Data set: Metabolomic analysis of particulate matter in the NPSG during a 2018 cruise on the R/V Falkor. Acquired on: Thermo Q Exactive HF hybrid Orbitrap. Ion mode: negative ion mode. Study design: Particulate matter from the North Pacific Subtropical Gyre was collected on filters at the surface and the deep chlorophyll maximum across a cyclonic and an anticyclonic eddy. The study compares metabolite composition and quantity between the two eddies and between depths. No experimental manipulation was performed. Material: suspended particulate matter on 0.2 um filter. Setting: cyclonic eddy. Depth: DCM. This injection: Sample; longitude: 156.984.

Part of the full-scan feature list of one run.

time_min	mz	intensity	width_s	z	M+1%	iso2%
2.77	61.017	7.3e5	10	-	-	-
2.83	83.024	1.6e6	3	-	-	-
2.92	248.973	3.8e7	386	-	-	-
2.92	61.987	5.1e6	4	-	-	-
2.92	228.932	4.5e6	4	-	-	-
2.92	294.904	2.2e6	4	-	-	-
2.92	400.868	1.8e6	4	-	-	-
2.92	334.897	1.6e6	4	-	-	-
2.92	109.040	1.1e6	24	-	-	-
2.92	116.928	9.5e5	6	-	-	-
2.92	194.905	9.0e5	4	-	-	-
2.94	122.967	4.1e6	5	-	-	-
2.94	100.985	2.6e6	25	-	-	-
2.97	255.233	1.2e6	408	-	-	-
2.97	337.906	1.1e6	66	-	-	-
3.02	60.967	8.4e5	13	-	-	-
3.17	106.040	5.2e6	6	1	5	-
3.17	83.024	1.8e6	4	-	-	-
3.17	122.967	1.6e6	13	-	-	-
3.17	107.035	1.2e6	31	-	-	-
3.25	62.996	6.6e6	495	-	-	-
3.32	115.026	1.5e6	13	-	-	-
3.32	114.019	9.3e5	13	-	-	-
3.34	61.002	8.1e5	6	-	-	-
3.40	60.983	1.1e6	18	-	-	-
3.51	60.983	1.1e6	8	-	-	-
3.55	107.035	1.5e6	6	-	-	-
3.55	132.056	1.2e6	11	-	-	-
3.60	60.983	1.0e6	8	-	-	-
3.68	122.966	1.5e6	9	-	-	-
3.77	60.983	1.1e6	6	-	-	-
3.80	106.040	6.2e6	4	-	-	-
3.80	136.040	2.3e6	16	-	-	-
3.80	107.035	1.8e6	4	-	-	-
3.80	109.040	1.2e6	8	-	-	-
3.80	132.056	1.1e6	4	-	-	-
3.80	91.029	8.8e5	4	-	-	-
3.81	100.984	1.3e6	31	-	-	-
3.86	122.967	1.3e6	45	-	-	-
3.87	60.983	1.0e6	12	-	-	-
4.00	60.983	1.1e6	16	-	-	-
4.09	107.035	1.1e6	8	-	-	-
4.09	132.056	7.9e5	8	-	-	-
4.10	179.087	1.1e6	20	-	-	-
4.12	61.017	7.4e5	7	-	-	-
4.23	83.024	2.2e6	4	-	-	-
4.23	107.035	1.6e6	4	-	-	-
4.23	91.029	8.9e5	4	-	-	-
4.30	60.983	8.7e5	5	-	-	-
4.32	109.040	9.1e5	14	-	-	-
4.44	60.983	1.1e6	18	-	-	-
4.51	61.001	9.5e5	15	-	-	-
4.61	61.987	4.8e6	4	-	-	-
4.63	60.983	1.1e6	12	-	-	-
4.69	61.987	7.5e6	12	-	-	-
4.83	122.967	1.8e6	25	-	-	-
4.83	283.265	1.2e6	380	-	-	-
4.84	126.904	1.7e6	17	-	-	-
4.84	109.040	1.3e6	6	-	-	-
4.88	106.040	5.9e6	6	1	6	-
4.88	91.029	9.6e5	8	-	-	-
4.89	61.017	8.3e5	6	-	-	-
4.97	94.979	6.7e6	486	-	-	-
4.98	60.967	7.0e5	17	-	-	-
5.00	60.983	1.0e6	13	-	-	-
5.06	106.040	5.4e6	7	-	-	-
5.06	107.035	1.3e6	8	-	-	-
5.06	132.056	8.7e5	9	-	-	-
5.06	91.029	8.5e5	7	-	-	-
5.14	60.983	1.0e6	8	-	-	-
5.18	107.035	1.0e6	5	-	-	-
5.18	89.023	9.4e5	36	-	-	-
5.29	60.983	7.6e5	7	-	-	-
5.35	106.040	4.9e6	4	-	-	-
5.35	83.024	2.1e6	4	-	-	-
5.35	107.035	1.0e6	5	-	-	-
5.35	109.040	1.0e6	4	-	-	-
5.40	60.967	7.2e5	4	-	-	-
5.41	60.983	1.1e6	20	-	-	-
5.58	162.959	3.3e6	4	-	-	-
5.58	122.967	2.9e6	4	-	-	-
5.58	228.932	2.5e6	4	-	-	-
5.58	100.985	1.9e6	113	-	-	-
5.58	294.904	1.2e6	4	-	-	-
5.58	334.897	7.4e5	4	-	-	-
5.61	259.119	7.0e5	285	1	22	-
5.64	60.983	1.1e6	13	-	-	-
5.69	277.130	9.2e5	144	-	-	-
5.72	132.056	7.7e5	18	-	-	-
5.86	60.983	9.7e5	14	-	-	-
5.92	61.001	9.5e5	9	-	-	-
5.96	60.967	7.5e5	6	-	-	-
6.14	60.983	9.1e5	9	-	-	-
6.14	124.990	7.7e5	25	-	-	-
6.14	132.056	7.0e5	7	-	-	-
6.33	100.985	1.0e6	112	-	-	-
6.43	76.969	9.3e5	476	-	-	-
6.46	83.024	1.6e6	9	-	-	-
6.46	109.040	1.3e6	5	-	-	-
6.57	61.996	9.0e5	483	-	-	-
6.57	61.017	7.2e5	9	-	-	-
6.58	60.983	1.1e6	18	-	-	-
6.67	150.041	3.0e6	16	1	7	-
6.70	153.039	8.1e5	13	-	-	-
6.80	60.983	1.0e6	10	-	-	-
6.86	83.024	2.3e6	4	-	-	-
6.86	107.035	1.3e6	12	-	-	-
6.92	60.983	1.1e6	9	-	-	-
7.06	109.040	1.4e6	9	-	-	-
7.06	60.983	1.1e6	11	-	-	-
7.09	106.040	6.8e6	11	1	6	-
7.09	107.035	2.0e6	7	-	-	-
7.09	132.056	1.3e6	12	-	-	-
7.09	145.051	7.8e5	7	-	-	-
7.12	61.001	8.3e5	14	-	-	-
7.21	60.967	7.0e5	7	-	-	-
7.22	83.024	1.6e6	4	-	-	-
7.24	60.983	1.2e6	5	-	-	-
7.30	61.001	1.2e6	38	-	-	-
7.39	301.683	1.2e6	40	-	-	-
7.53	303.682	1.4e6	39	-	-	-
7.55	60.992	5.8e8	496	1	2	-
7.55	260.741	1.1e6	17	-	-	-
7.55	305.680	8.0e5	40	-	-	-
7.56	80.916	6.6e7	39	-	-	-
7.56	78.918	5.5e7	39	-	-	-
7.56	140.918	5.7e6	40	-	-	-
7.58	142.916	5.9e6	40	-	-	-
7.58	262.739	3.6e6	16	1	14	103
7.59	266.735	1.5e6	17	1	10	14
7.61	60.982	7.2e5	7	-	-	-
7.65	106.040	9.7e6	4	1	5	-
7.65	109.040	2.2e6	6	-	-	-
7.65	107.035	2.1e6	7	-	-	-
7.65	83.024	2.0e6	6	-	-	-
7.65	91.029	1.4e6	4	-	-	-
7.65	145.051	1.0e6	8	-	-	-
7.65	65.013	9.7e5	6	-	-	-
7.65	92.024	8.6e5	4	-	-	-
7.65	68.013	8.1e5	6	-	-	-
7.76	205.071	9.2e5	159	-	-	-
7.87	90.970	7.0e5	80	-	-	-
7.88	74.993	2.2e6	99	-	-	-
7.88	132.056	1.1e6	11	-	-	-
7.90	182.824	4.3e6	53	-	-	-
7.90	83.024	1.3e6	18	-	-	-
7.91	180.826	2.3e6	53	-	-	-
7.93	60.983	9.7e5	15	-	-	-
7.98	184.822	2.2e6	53	-	-	-
7.98	61.001	8.7e5	28	-	-	-
8.04	128.891	7.9e5	5	-	-	-
8.07	60.983	8.1e5	11	-	-	-
8.10	96.969	1.9e6	11	-	-	-
8.11	218.789	1.9e6	19	-	-	-
8.11	216.791	8.8e5	18	1	11	-
8.17	106.040	5.1e6	5	-	-	-
8.17	220.786	1.5e6	18	-	-	-
8.20	132.867	8.8e5	54	-	-	-
8.22	160.841	9.8e6	4	-	-	-
8.22	162.838	9.0e6	5	-	-	-
8.22	94.924	5.6e6	4	-	-	-
8.22	74.961	2.0e6	4	-	-	-
8.22	100.985	1.4e6	4	-	-	-
8.22	96.921	9.3e5	4	-	-	-
8.22	152.883	8.7e5	5	-	-	-
8.22	150.886	7.4e5	4	-	-	-
8.25	174.839	3.3e6	23	-	-	-
8.25	172.841	2.2e6	24	-	-	-
8.25	176.836	1.9e6	23	-	-	-
8.36	98.966	1.1e6	23	-	-	-
8.37	138.874	7.9e5	45	-	-	-
8.45	94.924	2.2e6	14	-	-	-
8.47	92.959	7.2e5	58	-	-	-
8.56	131.889	2.0e6	20	-	-	-
8.77	61.987	1.2e6	18	-	-	-
8.85	61.987	1.8e6	5	-	-	-
8.90	131.889	2.2e6	22	-	-	-
9.16	162.838	3.6e7	5	-	-	-
9.16	92.927	3.5e7	4	-	-	-
9.16	94.924	2.4e7	4	-	-	-
9.16	96.921	4.0e6	4	-	-	-
9.16	78.918	2.2e6	9	-	-	-
9.16	132.867	2.1e6	4	-	-	-
9.16	134.864	1.6e6	4	-	-	-
9.16	152.883	1.5e6	5	-	-	-
9.16	150.886	1.4e6	4	-	-	-
9.31	140.975	1.2e6	19	-	-	-
9.31	87.971	1.0e6	22	-	-	-
9.33	142.972	1.1e6	19	-	-	-
9.33	195.976	8.9e5	20	-	-	-
9.37	70.945	3.8e6	24	-	-	-
9.37	72.942	3.2e6	24	-	-	-
9.42	144.869	1.4e6	28	-	-	-
9.45	162.838	4.2e6	4	-	-	-
9.47	61.987	1.2e7	29	1	0	1
9.50	146.866	1.4e6	27	-	-	-
9.54	130.888	4.5e7	22	1	11	-
9.54	128.891	4.1e7	22	-	-	-
9.54	134.883	3.3e6	22	-	-	-
9.54	133.886	1.7e6	22	-	-	-
9.56	114.919	7.3e5	16	1	12	10
9.59	132.885	1.9e7	21	-	-	-
9.59	129.892	5.1e6	22	-	-	-
9.60	110.925	4.3e6	16	1	13	77
9.60	157.907	7.4e5	13	1	11	25
9.60	94.979	7.1e5	6	-	-	-
9.64	224.812	1.5e6	5	-	-	-
9.64	226.809	1.4e6	5	1	24	45
9.64	155.910	9.4e5	13	-	-	-
9.65	96.969	7.7e6	30	1	1	41
9.65	222.815	8.7e5	5	1	26	-
9.67	92.959	2.0e6	11	1	12	36
9.70	132.867	8.4e5	11	-	-	-
9.73	109.040	7.6e5	3	-	-	-
9.77	205.071	1.6e6	64	-	-	-
9.81	74.993	5.3e6	201	-	-	-
9.81	132.983	1.2e6	15	-	-	-
9.81	124.006	9.5e5	11	-	-	-
9.87	90.970	1.6e6	14	-	-	-
9.93	106.040	5.3e6	6	-	-	-
9.93	83.024	1.3e6	8	-	-	-
9.93	109.040	1.2e6	8	-	-	-
9.93	132.056	1.1e6	7	-	-	-
9.93	100.985	9.5e5	5	-	-	-
9.93	60.983	9.3e5	19	-	-	-
9.93	140.965	9.1e5	45	-	-	-
9.93	92.927	7.8e5	4	-	-	-
9.96	61.001	9.0e5	8	-	-	-
10.00	90.970	1.5e6	11	-	-	-
10.02	60.967	7.4e5	7	-	-	-
10.08	353.150	2.3e6	13	-	-	-
10.10	341.109	9.8e5	12	1	12	-
10.11	212.075	1.0e7	711	-	-	-
10.17	213.078	1.2e6	693	-	-	-
10.17	145.051	7.5e5	20	-	-	-
10.25	90.970	1.6e6	9	-	-	-
10.25	60.983	1.0e6	6	-	-	-
10.31	96.969	1.7e6	5	-	-	-
10.33	61.987	2.5e6	5	-	-	-
10.37	107.035	1.3e6	10	-	-	-
10.43	248.973	2.1e7	467	1	2	-
10.46	90.970	1.6e6	6	-	-	-
10.52	107.035	1.3e6	7	-	-	-
10.52	132.056	1.0e6	14	-	-	-
10.55	94.979	4.7e6	187	-	-	-
10.66	106.040	5.8e6	12	-	-	-
10.66	83.024	2.0e6	8	-	-	-
10.66	109.040	1.8e6	6	-	-	-
10.66	107.035	1.6e6	5	-	-	-
10.66	91.029	1.1e6	10	-	-	-
10.75	60.983	1.1e6	20	-	-	-
10.81	107.035	1.3e6	6	-	-	-
10.81	132.983	1.1e6	183	-	-	-
10.83	109.040	1.3e6	7	-	-	-
10.85	146.045	1.1e6	15	-	-	-
10.97	161.045	7.6e5	90	-	-	-
11.00	353.150	2.2e6	12	-	-	-
11.09	90.970	1.8e6	38	-	-	-
11.12	75.993	7.6e5	200	-	-	-
11.17	60.983	1.0e6	17	-	-	-
11.20	132.056	1.0e6	8	-	-	-
11.23	76.990	8.7e5	199	-	-	-
11.29	60.983	1.0e6	15	-	-	-
11.52	106.040	5.8e6	8	-	-	-
11.52	107.035	2.2e6	4	-	-	-
11.52	90.970	2.0e6	35	-	-	-
11.52	109.040	1.7e6	4	-	-	-
11.52	83.024	1.5e6	4	-	-	-
11.52	145.051	1.0e6	4	-	-	-
11.52	60.983	9.8e5	16	-	-	-
11.52	91.029	8.9e5	9	-	-	-
11.55	121.043	2.0e6	18	-	-	-
11.59	117.018	8.8e5	26	-	-	-
11.64	60.983	1.1e6	17	-	-	-
11.69	107.035	1.6e6	4	-	-	-
11.69	145.051	9.2e5	4	-	-	-
11.82	106.040	4.9e6	6	-	-	-
11.82	83.024	1.3e6	12	-	-	-
11.82	145.051	7.1e5	5	-	-	-
11.87	147.029	1.6e6	77	-	-	-
11.87	61.001	1.2e6	29	-	-	-
11.98	60.983	1.1e6	36	-	-	-
12.04	106.040	7.8e6	4	1	5	-
12.04	107.035	2.3e6	4	-	-	-
12.04	132.056	1.8e6	4	1	5	-
12.04	109.040	1.6e6	4	-	-	-
12.04	91.029	1.2e6	4	-	-	-
12.04	145.051	1.1e6	4	-	-	-
12.04	130.040	8.6e5	4	-	-	-
12.04	131.035	7.9e5	4	-	-	-
12.04	105.045	7.5e5	4	-	-	-
12.07	61.001	1.0e6	18	-	-	-
12.25	90.970	2.0e6	34	-	-	-
12.31	90.970	1.7e6	4	-	-	-
12.33	60.983	9.7e5	7	-	-	-
12.36	103.003	7.0e5	76	-	-	-
12.42	60.983	1.0e6	8	-	-	-
12.48	60.983	1.1e6	5	-	-	-
12.53	90.970	2.1e6	17	-	-	-
12.54	106.040	5.1e6	8	-	-	-
12.54	109.040	1.5e6	8	-	-	-
12.54	83.024	1.2e6	7	-	-	-
12.54	145.051	8.4e5	5	-	-	-
12.56	91.029	7.4e5	8	-	-	-
12.60	60.983	8.9e5	6	-	-	-
12.68	61.001	1.2e6	78	-	-	-
12.68	96.959	8.4e5	6	-	-	-
12.78	60.983	1.1e6	23	-	-	-
12.80	90.970	2.1e6	20	-	-	-
12.88	106.040	5.1e6	14	-	-	-
12.98	107.035	1.5e6	12	-	-	-
12.98	109.040	1.1e6	14	-	-	-
12.98	171.991	1.1e6	5	-	-	-
13.00	60.870	7.0e5	11	-	-	-
13.03	60.992	5.9e8	711	1	2	1
13.03	138.937	8.5e5	14	-	-	-
13.04	97.958	8.5e6	5	-	-	-
13.06	60.967	7.8e5	15	-	-	-
13.10	60.983	1.0e6	12	-	-	-
13.12	118.941	5.6e6	4	-	-	-
13.16	97.963	2.5e6	30	-	-	-
13.18	96.941	2.3e6	16	-	-	-
13.18	100.959	8.5e5	20	-	-	-
13.20	106.040	1.3e7	6	1	3	-
13.20	176.997	5.7e6	5	-	-	-
13.20	107.035	5.1e6	5	-	-	-
13.20	83.024	2.5e6	7	-	-	-
13.20	292.895	2.5e6	18	-	-	-
13.20	109.040	2.4e6	6	-	-	-
13.20	145.051	2.0e6	5	-	-	-
13.20	91.029	1.6e6	5	-	-	-
13.20	132.056	1.5e6	8	-	-	-
13.20	131.035	1.2e6	7	-	-	-
13.20	120.056	1.0e6	8	-	-	-
13.20	191.013	9.8e5	8	-	-	-
13.20	157.051	9.3e5	4	-	-	-
13.20	130.040	8.6e5	7	-	-	-
13.20	152.001	8.5e5	6	-	-	-
13.20	195.931	8.1e5	29	-	-	-
13.20	136.051	7.4e5	5	-	-	-
13.21	79.956	8.7e6	27	-	-	-
13.21	176.916	2.7e6	30	-	-	-
13.23	216.909	7.9e7	4	-	-	-
13.23	118.941	2.3e7	4	-	-	-
13.23	314.877	1.0e7	4	-	-	-
13.23	218.905	6.9e6	4	-	-	-
13.23	434.814	3.1e6	6	-	-	-
13.23	95.951	1.2e6	14	-	-	-
13.23	174.937	1.0e6	35	-	-	-
13.23	316.872	1.0e6	8	-	-	-
13.24	196.931	4.4e6	30	-	-	-
13.26	96.959	1.7e9	34	-	-	-
13.26	194.927	2.5e8	31	-	-	-
13.26	98.955	7.5e7	34	-	-	-
13.26	196.923	2.3e7	31	-	-	-
13.26	98.963	1.4e7	34	-	-	-
13.26	97.958	1.4e7	16	-	-	-
13.26	412.832	1.9e6	27	-	-	-
13.27	195.927	3.9e6	27	-	-	-
13.29	218.894	9.9e5	50	-	-	-
13.30	96.909	1.9e6	7	-	-	-
13.30	97.205	1.7e6	11	-	-	-
13.30	96.714	1.7e6	10	-	-	-
13.30	97.009	1.3e6	18	-	-	-
13.30	81.952	7.9e5	27	-	-	-
13.32	61.995	7.5e6	4	-	-	-
13.33	314.865	2.5e7	35	1	15	26
13.33	330.842	5.2e6	33	-	-	-
13.33	96.942	2.5e6	9	-	-	-
13.33	332.838	9.5e5	7	-	-	-
13.33	532.769	8.2e5	16	-	-	-
13.36	106.040	8.7e6	4	-	-	-
13.36	118.941	8.6e6	4	-	-	-
13.38	176.997	4.6e6	5	-	-	-
13.38	107.035	3.6e6	4	-	-	-
13.46	60.983	1.0e6	13	-	-	-
13.49	118.941	1.1e7	4	-	-	-
13.49	61.987	1.7e6	115	-	-	-
13.52	60.983	9.3e5	6	-	-	-
13.55	96.714	9.0e5	8	-	-	-
13.56	216.897	5.2e6	52	-	-	-
13.56	96.977	1.5e6	19	-	-	-
13.58	106.040	7.4e6	5	-	-	-
13.58	83.024	3.0e6	5	-	-	-
13.58	107.035	3.0e6	9	-	-	-
13.58	109.040	2.6e6	6	-	-	-
13.58	91.029	1.7e6	5	-	-	-
13.58	68.013	1.3e6	6	-	-	-
13.58	82.029	1.0e6	5	-	-	-
13.58	145.051	9.2e5	13	-	-	-
13.58	65.013	8.4e5	5	-	-	-
13.58	92.024	8.3e5	9	-	-	-
13.58	66.009	7.7e5	6	-	-	-
13.58	131.035	7.0e5	15	-	-	-
13.60	232.874	1.0e6	53	-	-	-
13.64	60.983	1.0e6	14	-	-	-
13.64	132.056	1.0e6	13	-	-	-
13.64	217.897	8.5e5	38	-	-	-
13.75	136.939	6.3e6	65	1	13	-
13.75	132.056	1.3e6	4	-	-	-
